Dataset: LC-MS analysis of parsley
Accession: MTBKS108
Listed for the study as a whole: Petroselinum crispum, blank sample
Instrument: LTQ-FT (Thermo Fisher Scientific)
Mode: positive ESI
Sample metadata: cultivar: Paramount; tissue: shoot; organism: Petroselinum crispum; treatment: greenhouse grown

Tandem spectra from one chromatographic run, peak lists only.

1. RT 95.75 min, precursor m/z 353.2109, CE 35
149.0827 9
150.9968 18
163.1107 16
191.1760 15
203.0994 98
215.1852 11
225.2259 9
253.2001 34
255.0927 100
269.2412 39
271.1251 28
279.2600 15
297.1593 17
335.2010 65

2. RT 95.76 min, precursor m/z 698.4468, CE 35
428.2292 5
435.4704 6
493.0532 8
501.5043 58
502.4553 100
628.5280 16
639.0716 6
641.7103 13
646.4598 67
656.7315 7
663.6953 9
664.4909 8
680.7041 8
681.5038 9

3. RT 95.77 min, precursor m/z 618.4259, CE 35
221.1477 15
233.2426 12
247.2287 13
255.2425 14
273.2943 13
365.4197 12
383.3976 20
414.3238 15
432.4759 13
490.2906 20
560.4740 13
582.4742 69
599.6429 19
600.4033 100

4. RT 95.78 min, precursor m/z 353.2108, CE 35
149.0145 13
151.0503 14
162.9859 17
191.0818 27
203.0688 84
215.0769 14
225.1960 10
253.1833 35
255.2103 100
269.2004 38
271.1694 29
279.2582 10
297.2544 20
335.2355 65

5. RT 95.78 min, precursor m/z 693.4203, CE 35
298.2587 21
377.0974 19
403.4830 25
462.5110 25
562.4732 33
579.5652 28
607.7285 52
631.6846 35
635.0317 26
636.3004 21
663.1970 27
675.4315 30
676.6403 100
677.5747 20

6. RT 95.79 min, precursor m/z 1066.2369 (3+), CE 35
311.1341 31
669.6002 28
759.4526 29
875.9304 38
1015.4907 46
1034.6454 32
1048.8472 25
1086.0686 36
1091.6173 28
1211.9148 53
1220.8107 26
1255.6130 93
1329.9763 100
1355.7177 26

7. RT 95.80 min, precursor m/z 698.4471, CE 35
270.1281 5
307.3386 6
354.8868 5
413.2830 10
462.5612 5
501.4125 36
502.3334 100
628.3605 10
641.7811 11
646.3511 78
664.3062 21
680.9854 20
681.9103 11
682.7449 5

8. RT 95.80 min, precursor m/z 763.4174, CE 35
335.0857 46
408.9910 83
441.1931 60
457.1614 62
591.2886 100
604.4706 53
631.4292 52
633.2669 46
703.5561 55
716.8244 99
717.6832 78
727.9962 48
744.2144 50
745.7837 87

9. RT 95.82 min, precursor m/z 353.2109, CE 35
149.1153 10
151.0789 12
163.1185 15
191.0972 17
203.0731 85
215.1920 10
225.1557 9
253.1939 33
255.1561 100
269.1562 37
271.1972 28
279.1550 10
297.1142 22
335.2898 57

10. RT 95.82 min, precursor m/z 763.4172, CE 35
385.0656 29
417.2416 29
435.4543 34
445.3382 22
446.0988 22
476.3579 22
551.6212 25
661.4715 31
698.2166 22
703.6342 45
705.5608 28
733.6533 28
744.7653 100
745.6257 55

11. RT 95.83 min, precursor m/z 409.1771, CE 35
225.2597 9
251.1967 7
293.2791 9
296.8584 8
307.1820 10
309.1779 13
320.9589 12
349.2212 25
350.3858 8
351.2943 34
367.1083 10
372.4338 14
390.3552 100
391.3863 82

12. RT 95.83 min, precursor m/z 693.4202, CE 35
195.0467 19
246.1041 18
421.4489 15
520.6329 15
544.3455 15
569.3796 17
630.5052 26
634.0768 16
634.7040 40
636.5428 20
646.5994 28
648.5205 17
663.3490 76
676.0865 100

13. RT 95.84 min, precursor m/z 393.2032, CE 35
190.0143 10
203.0918 5
226.0980 9
295.2191 6
334.3209 5
375.2246 29
376.2498 30
378.1576 100
379.2276 63

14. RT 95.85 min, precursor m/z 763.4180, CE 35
381.2977 18
463.0824 31
485.2362 25
531.6936 24
547.2830 23
571.6423 19
633.6865 41
689.4340 18
702.7216 35
703.7479 51
727.6675 45
728.4216 20
744.5434 22
745.6672 100

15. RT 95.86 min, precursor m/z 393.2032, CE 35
190.0708 7
203.1104 7
226.1207 11
227.0697 6
295.1950 6
309.2400 4
365.4384 4
375.1439 30
376.2593 37
378.2099 100
379.2256 72

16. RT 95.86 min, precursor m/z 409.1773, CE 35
171.0941 7
210.1828 5
266.1826 5
310.6680 6
314.3756 6
318.7437 10
323.2403 10
346.3977 6
349.2928 9
350.4127 9
351.3053 30
363.2238 8
390.3357 100
391.3209 34

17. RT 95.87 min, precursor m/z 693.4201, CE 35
365.3638 42
413.3804 36
447.2538 32
449.1602 29
530.5146 35
561.9080 34
595.4375 27
602.1083 30
603.4855 40
663.1057 100
663.7177 32
675.5026 58
676.2146 36
677.0308 42

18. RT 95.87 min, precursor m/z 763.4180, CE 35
239.0667 68
451.3860 85
473.7460 73
504.1850 94
553.8314 76
621.6010 83
632.4131 78
643.8214 81
654.7702 85
662.4261 100
676.2556 82
691.6447 85
728.5924 76
746.8564 92

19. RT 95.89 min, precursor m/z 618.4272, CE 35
221.0929 24
225.0488 20
233.2425 23
237.2343 11
249.1305 13
255.2015 25
360.2322 12
383.2825 23
414.3156 23
490.3397 22
567.4788 11
582.2814 100
599.7279 23
600.5381 68

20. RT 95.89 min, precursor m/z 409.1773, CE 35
193.1419 7
201.0033 6
268.0399 8
272.8337 8
295.1449 12
307.3345 7
349.2657 10
351.2636 11
363.0748 6
365.3051 10
367.2072 7
381.1606 7
390.3683 100
391.3318 51

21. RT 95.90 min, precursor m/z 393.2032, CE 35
190.1151 8
203.0807 15
226.1680 19
227.1182 7
295.0413 6
309.3681 6
361.0240 5
375.1902 26
376.2735 62
378.1747 100
379.2101 88

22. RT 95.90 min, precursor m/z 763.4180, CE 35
349.8344 52
412.1695 74
520.4404 42
583.6734 45
586.5892 41
637.0530 42
645.4075 62
655.4525 58
711.3687 48
718.6439 100
728.1603 41
730.5164 41
745.6707 95
746.4024 92

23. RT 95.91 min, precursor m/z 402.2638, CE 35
118.9395 24
133.0365 22
134.8755 37
160.9310 22
235.1058 40
283.2993 68
313.1599 22
317.0856 69
318.3407 23
329.0958 28
359.3376 37
367.1401 30
384.3188 100
385.3520 71

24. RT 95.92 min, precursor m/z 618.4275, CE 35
221.0581 27
225.1552 17
233.1379 21
255.1236 23
273.1998 12
383.2380 20
414.3076 16
457.4216 12
490.3267 17
564.4127 13
567.2266 14
582.4033 100
599.4279 21
600.4210 64

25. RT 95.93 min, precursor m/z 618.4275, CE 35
206.8564 22
221.2098 22
249.3148 17
256.2802 24
365.3526 19
415.4534 29
477.0522 22
491.3314 31
559.4870 29
565.2767 17
568.5401 37
583.5172 84
600.5483 35
601.4684 100

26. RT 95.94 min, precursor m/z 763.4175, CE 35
342.0254 37
375.1422 29
393.4014 36
396.1921 33
422.0308 90
451.4791 29
460.7239 35
522.2410 28
533.7396 29
571.4626 34
573.4062 46
634.2606 38
745.4504 44
746.5536 100

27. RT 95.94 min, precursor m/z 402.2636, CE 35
132.9719 25
256.1102 25
283.1631 19
296.7523 12
318.0919 100
319.2900 12
328.8829 11
333.1531 12
340.0407 16
359.7177 9
369.2226 25
371.2912 10
385.2610 21
394.9245 9

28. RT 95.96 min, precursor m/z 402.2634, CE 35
137.0479 15
150.8254 20
283.1992 72
317.2773 39
318.2172 100
319.2041 26
333.2542 11
353.2102 12
360.3032 14
383.2511 24
384.4458 30
385.6801 22
387.0757 12
393.3269 16

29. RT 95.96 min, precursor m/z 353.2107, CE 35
164.0155 11
203.0529 41
204.0979 50
215.0440 9
216.1629 11
253.1154 16
254.0895 19
255.1901 26
256.1624 78
258.3068 10
270.2636 21
272.1469 23
298.1697 17
336.3207 100

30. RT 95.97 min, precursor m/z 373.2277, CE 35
120.9014 29
191.1096 11
216.1033 11
224.8849 14
260.0342 11
269.3130 15
279.3190 12
291.2560 11
317.3769 18
327.0601 18
329.1553 12
345.4276 12
355.3524 100
357.1367 32

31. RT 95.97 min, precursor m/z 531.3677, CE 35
225.2276 15
253.1346 13
397.3402 19
399.1700 17
415.3502 15
425.3503 9
443.3468 11
469.4412 10
471.1949 25
473.3735 21
473.9897 9
487.6600 26
513.4601 100
514.5190 14

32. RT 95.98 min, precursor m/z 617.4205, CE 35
223.0794 9
225.1895 11
247.1126 6
311.2379 9
313.1859 6
355.0886 7
377.1949 16
427.3697 7
431.4881 19
545.0710 8
559.5584 18
581.3937 20
599.0109 25
599.6125 100

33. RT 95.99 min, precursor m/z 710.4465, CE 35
353.2965 22
495.3542 9
513.4964 14
577.6840 22
593.2419 12
597.4621 100
598.5414 45
622.4439 9
649.4887 14
650.3653 11
657.2763 13
679.3341 15
691.4619 25
692.6221 25

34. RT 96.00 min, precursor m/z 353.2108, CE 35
163.1232 7
192.1572 7
203.1074 25
204.2386 33
226.0615 7
254.1071 17
255.0833 19
256.2526 51
270.2779 19
272.1013 15
280.3260 10
297.7196 9
326.1807 7
336.2466 100

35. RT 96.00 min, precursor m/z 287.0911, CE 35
202.9672 100

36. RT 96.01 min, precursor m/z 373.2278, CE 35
109.1467 9
121.0606 8
136.9973 8
138.9977 6
162.1091 9
197.0286 6
228.1219 8
283.1873 13
295.2796 7
299.0509 22
322.3484 9
337.2189 6
354.3603 77
355.3543 100

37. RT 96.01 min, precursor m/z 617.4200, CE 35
219.1430 5
239.1820 5
261.0372 5
355.2384 8
371.3066 6
399.3976 8
429.2561 5
431.2424 13
487.5474 6
559.4318 13
571.3273 6
581.4572 13
599.3994 100
600.2689 7

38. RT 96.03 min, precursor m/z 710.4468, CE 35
343.3864 13
431.4453 9
483.5422 9
513.5104 15
531.0574 26
580.5690 12
593.4929 14
597.5172 100
598.6409 74
633.2444 12
674.9483 9
679.0620 16
691.5452 48
692.3857 11

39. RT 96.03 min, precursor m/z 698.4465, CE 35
391.4670 4
483.4646 9
501.3970 100
645.3155 40
662.6187 5
663.4809 12
680.6861 5

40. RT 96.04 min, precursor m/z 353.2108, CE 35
202.1573 5
203.2236 27
204.0990 40
216.1662 8
253.2248 6
255.1326 10
256.2270 38
270.1046 16
272.2459 5
280.2457 5
294.2252 5
298.2450 9
313.2473 11
336.3156 100

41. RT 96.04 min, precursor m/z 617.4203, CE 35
181.0271 12
209.0479 6
225.0209 8
311.1113 7
331.3943 10
377.3433 10
391.3101 9
431.3083 29
527.5875 8
529.4161 7
557.3819 10
559.3002 17
598.9311 20
599.5429 100

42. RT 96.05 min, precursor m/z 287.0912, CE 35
202.9920 100

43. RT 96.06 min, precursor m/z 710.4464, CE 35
332.9196 9
495.4304 9
513.5013 17
523.2768 10
569.2039 10
596.8574 10
597.5790 100
598.6050 49
621.3503 9
635.6237 9
649.4698 12
663.2639 10
691.8969 28
692.5107 32

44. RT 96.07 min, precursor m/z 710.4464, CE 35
377.3782 5
451.3351 8
459.4774 5
529.4692 6
579.8900 5
599.5710 100
620.8841 6
623.4390 4
637.8743 5
643.0148 4
651.5142 5
692.8326 15
693.7521 15

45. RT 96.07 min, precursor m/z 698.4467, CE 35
483.3747 6
501.4200 100
645.3246 51
663.1856 16
680.4516 4

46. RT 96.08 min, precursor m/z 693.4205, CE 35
285.1611 34
438.4358 43
464.7010 30
493.3170 26
505.3930 83
520.0800 74
521.2927 41
563.4113 30
565.4435 25
573.5833 28
633.6177 36
657.8564 34
674.5692 90
675.4933 100

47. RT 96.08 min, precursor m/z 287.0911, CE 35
203.0113 100

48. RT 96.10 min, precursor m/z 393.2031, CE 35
189.9645 7
203.0570 6
226.1740 11
365.2850 6
375.1686 33
376.3809 6
378.2986 100

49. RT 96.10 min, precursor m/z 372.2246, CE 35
149.0323 4
150.0534 5
151.0013 7
165.1732 4
203.2340 8
254.0955 5
258.2529 5
270.3225 6
272.1550 5
283.2585 10
336.1860 5
354.2250 100
355.2962 7

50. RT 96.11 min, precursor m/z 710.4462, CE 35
479.3219 6
519.8344 5
599.5002 100
637.3079 7
666.7908 4
692.6089 8
693.5313 10

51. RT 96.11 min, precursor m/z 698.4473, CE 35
483.4810 5
501.3784 100
645.4279 45
662.6857 7
663.4648 6
680.5148 8

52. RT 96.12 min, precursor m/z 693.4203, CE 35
227.0941 27
247.2082 31
433.3688 43
463.3553 43
474.4007 28
480.5509 30
519.6015 41
520.3784 61
563.4448 28
618.9838 28
619.7404 25
633.4643 47
674.4545 90
675.5131 100

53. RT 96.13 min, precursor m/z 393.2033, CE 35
190.0674 4
202.9919 9
226.1062 8
295.1970 4
309.3187 5
335.3123 5
375.2933 46
378.2979 100

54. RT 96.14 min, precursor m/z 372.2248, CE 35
151.0681 5
190.8045 4
206.1319 7
244.7402 5
256.2218 6
271.2224 6
272.2534 12
283.3441 15
295.0397 5
330.1993 5
353.7040 21
354.3185 100
355.1961 5
356.0713 12

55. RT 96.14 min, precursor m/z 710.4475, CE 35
551.4396 5
581.2862 5
597.5761 6
599.5233 100
679.6077 5
692.9621 7
693.5739 9

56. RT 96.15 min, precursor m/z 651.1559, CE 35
271.0994 100
433.1716 5
519.1085 57
565.1121 7

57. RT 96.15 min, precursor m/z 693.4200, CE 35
357.1499 23
505.4157 43
519.4523 34
521.3294 52
561.6318 18
579.2888 28
593.5497 27
607.5174 23
633.4644 49
635.4343 23
639.4521 22
649.4990 18
674.7850 26
675.5212 100

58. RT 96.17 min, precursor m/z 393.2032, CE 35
226.1109 9
335.1794 6
365.2146 7
375.2296 27
376.3216 6
378.2424 100

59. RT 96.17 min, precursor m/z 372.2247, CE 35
253.3103 7
271.2818 5
272.2195 4
283.2071 9
293.3241 4
336.2503 4
341.2615 8
345.3269 4
353.2776 6
354.3132 100
355.1639 7
356.2112 7
362.6653 9

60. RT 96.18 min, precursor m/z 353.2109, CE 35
149.0537 13
151.0905 10
163.1060 20
191.0720 16
203.1805 100
215.1235 15
225.0920 11
253.0786 35
255.1773 92
269.2537 49
271.1310 28
279.1354 10
297.1459 23
335.2301 83

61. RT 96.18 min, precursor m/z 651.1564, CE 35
271.1217 100
432.9706 5
519.0682 59
565.0809 5

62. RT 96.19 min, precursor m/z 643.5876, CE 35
327.2301 17
355.3794 17
371.9916 21
379.3481 15
495.4604 15
509.3668 16
513.6227 15
555.5233 34
569.3824 32
583.4559 40
585.5659 30
599.5370 42
611.5002 28
625.4214 100

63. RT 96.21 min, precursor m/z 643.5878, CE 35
307.3150 23
343.1731 25
370.8380 21
437.1356 33
438.0137 28
444.8716 32
482.7215 19
497.1989 19
555.2576 21
557.3538 32
567.3989 23
585.8401 27
625.3849 100
626.3300 29

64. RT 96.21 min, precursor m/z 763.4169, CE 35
385.0588 51
467.2808 61
488.5227 39
535.4589 42
549.2484 69
572.6240 45
589.5173 41
675.4697 52
689.4059 61
703.5403 45
727.2510 48
729.2019 42
731.3576 44
745.2842 100

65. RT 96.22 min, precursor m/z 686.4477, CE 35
229.2765 5
335.1945 12
471.2622 13
489.4326 100
507.3539 27
508.4727 5
626.2700 4
633.4278 55
650.7369 13
651.8246 5
668.6833 15

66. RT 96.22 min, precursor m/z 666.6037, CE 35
393.1890 15
414.2768 14
447.1707 21
501.6007 15
516.5191 20
534.6245 21
544.3696 16
547.2833 16
592.3522 17
606.5604 80
610.4518 46
612.8384 16
613.5416 20
648.6046 100

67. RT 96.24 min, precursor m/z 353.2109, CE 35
151.0797 10
162.9919 23
191.2221 9
203.1756 70
215.1754 8
225.1283 7
253.2325 24
255.0706 100
265.1406 7
269.2413 31
271.2336 27
279.0898 11
297.2105 15
335.1882 61

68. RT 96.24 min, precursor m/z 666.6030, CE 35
283.1844 17
311.2839 47
377.2940 24
433.8273 22
436.3235 18
437.4009 19
492.2620 17
610.4236 18
618.0248 22
620.2577 17
622.6007 16
631.2071 43
648.3466 100
649.2916 56

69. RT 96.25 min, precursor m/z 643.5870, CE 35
267.1617 16
334.1880 21
371.0833 14
439.3397 18
445.3157 17
453.3911 28
525.2469 15
543.2584 37
565.4617 14
584.3101 17
585.3481 19
611.0490 14
625.3300 100
626.1784 19

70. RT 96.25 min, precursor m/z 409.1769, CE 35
193.0506 12
211.2221 12
239.1762 21
279.1404 13
309.3111 15
321.0659 20
347.4264 14
348.8454 22
350.3614 27
351.3221 26
353.4072 13
373.1722 12
390.4212 100
391.3792 82

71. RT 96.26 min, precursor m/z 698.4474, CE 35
357.3511 12
421.4003 16
473.7755 12
500.8944 13
501.9407 76
502.5593 100
625.2285 20
646.4592 78
653.4563 17
655.6876 18
663.2925 17
664.3715 32
667.2302 29
681.2684 16

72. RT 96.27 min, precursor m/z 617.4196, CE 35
194.9809 8
221.2521 8
247.0640 9
249.2820 9
273.2425 11
335.3206 8
432.3876 20
458.4822 10
490.5628 9
558.4660 13
567.4543 15
582.4405 45
600.4144 100
601.5483 12

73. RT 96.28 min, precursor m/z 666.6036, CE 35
193.0717 13
255.9568 13
475.2042 22
535.2050 31
537.3532 15
569.6927 12
604.9222 19
606.4532 21
607.4675 22
617.4299 12
631.0173 39
631.6857 23
648.5143 100
649.5755 26

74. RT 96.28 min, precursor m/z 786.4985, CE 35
335.2911 10
341.2337 9
448.8021 8
465.3154 14
471.2349 13
489.4594 100
507.3684 17
519.4774 8
539.4627 14
557.5576 14
575.4728 22
589.2552 9
750.7244 11
768.2556 18

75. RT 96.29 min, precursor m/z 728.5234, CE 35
431.2788 16
472.3425 15
528.2762 12
529.2173 13
531.1105 13
559.2145 12
598.7653 24
599.5025 90
667.7863 13
692.2524 13
693.3715 19
709.5087 13
710.6244 100
711.4500 62

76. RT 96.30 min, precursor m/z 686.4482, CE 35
228.9452 5
334.9274 6
471.4861 10
489.3884 100
507.3792 21
584.1600 5
600.3566 4
633.3882 28
651.5263 5
668.6827 7

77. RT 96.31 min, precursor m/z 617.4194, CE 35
197.0500 8
221.2132 7
235.2475 6
301.0758 7
312.8095 6
390.2988 6
432.4833 6
484.4788 6
560.6027 7
564.6587 7
582.2424 25
583.1243 9
600.3892 100
601.2891 9

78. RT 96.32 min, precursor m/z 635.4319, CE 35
375.1743 4
445.4095 8
494.3192 97
503.2849 5
521.3871 7
547.4744 4
575.4596 15
577.3384 10
599.6915 4
617.4244 100
618.1671 6

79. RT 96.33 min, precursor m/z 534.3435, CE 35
180.9542 7
193.0950 8
278.0814 8
302.1955 7
307.2031 9
349.3129 13
405.3936 12
418.9548 13
446.4594 12
475.3976 8
477.1428 10
495.2319 11
516.4866 100
517.5035 39

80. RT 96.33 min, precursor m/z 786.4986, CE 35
335.3992 8
379.2820 8
397.3567 13
471.3936 12
489.4349 100
507.4407 6
539.4747 9
546.5394 6
557.3438 35
575.3062 16
624.1781 7
656.4055 6
727.8190 6
768.4438 16

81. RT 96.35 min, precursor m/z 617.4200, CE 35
183.1953 9
263.2750 13
285.2479 9
336.0827 9
378.3372 10
383.3722 11
432.3323 14
461.6525 15
498.2843 12
526.5072 14
564.5388 16
582.4137 35
583.1179 12
600.3840 100

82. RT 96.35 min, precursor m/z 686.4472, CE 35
229.1403 11
335.4045 11
341.9400 7
471.3932 8
488.8505 15
489.4977 100
507.4118 47
628.7987 8
633.3309 43
640.4901 13
649.8914 10
651.3489 13
667.6172 17
668.3504 20

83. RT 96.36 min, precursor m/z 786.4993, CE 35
335.4020 15
397.2684 5
489.4373 100
501.3042 5
507.5606 12
523.1387 7
539.4058 10
557.4361 47
574.7548 5
575.4705 33
633.5294 15
740.4600 5
768.2086 12
768.8137 9

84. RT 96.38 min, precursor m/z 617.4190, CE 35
223.0680 11
247.1938 9
263.0549 9
353.3708 6
364.2784 7
379.2538 9
431.2827 34
469.2838 8
485.1333 7
517.3643 9
557.1960 8
559.3900 24
581.5880 21
599.4704 100

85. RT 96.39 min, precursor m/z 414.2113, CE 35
134.9912 23
189.8229 29
252.9886 38
255.0878 22
281.2130 26
282.1404 22
339.8214 26
353.3770 25
356.7563 24
364.8272 24
378.4201 23
386.2680 27
395.2828 93
396.3311 100

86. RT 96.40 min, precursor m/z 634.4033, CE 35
493.4437 100
616.4027 78
617.2825 5

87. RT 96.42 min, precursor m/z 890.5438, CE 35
487.4205 45
501.1741 20
531.6471 100
547.2335 19
560.3451 37
604.2818 22
662.7309 24
675.4387 71
693.1148 28
738.4124 21
802.4174 22
804.2800 20
830.2087 45
856.5444 21

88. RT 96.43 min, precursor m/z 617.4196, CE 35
180.9281 5
209.1366 5
221.0966 7
225.0908 7
247.1017 5
377.4460 9
431.4069 20
445.4715 7
497.4112 5
529.4822 8
559.4384 21
573.3050 5
581.4634 15
599.5024 100

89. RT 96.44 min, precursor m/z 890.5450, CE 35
425.4991 20
433.0817 23
470.0417 29
531.4322 100
675.5244 56
693.4777 33
760.2679 22
769.8805 20
776.6288 17
804.2194 21
830.9328 34
854.6245 34
872.2759 64
872.9514 33

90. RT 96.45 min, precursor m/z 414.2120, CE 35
196.9181 14
220.9547 19
301.0179 32
309.1254 12
324.6537 16
340.0251 20
357.9724 17
370.1783 18
371.1871 16
372.3844 29
379.4574 14
395.4052 78
396.1712 100
397.3369 30

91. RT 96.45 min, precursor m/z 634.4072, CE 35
493.3458 100
616.3823 78
617.2788 6
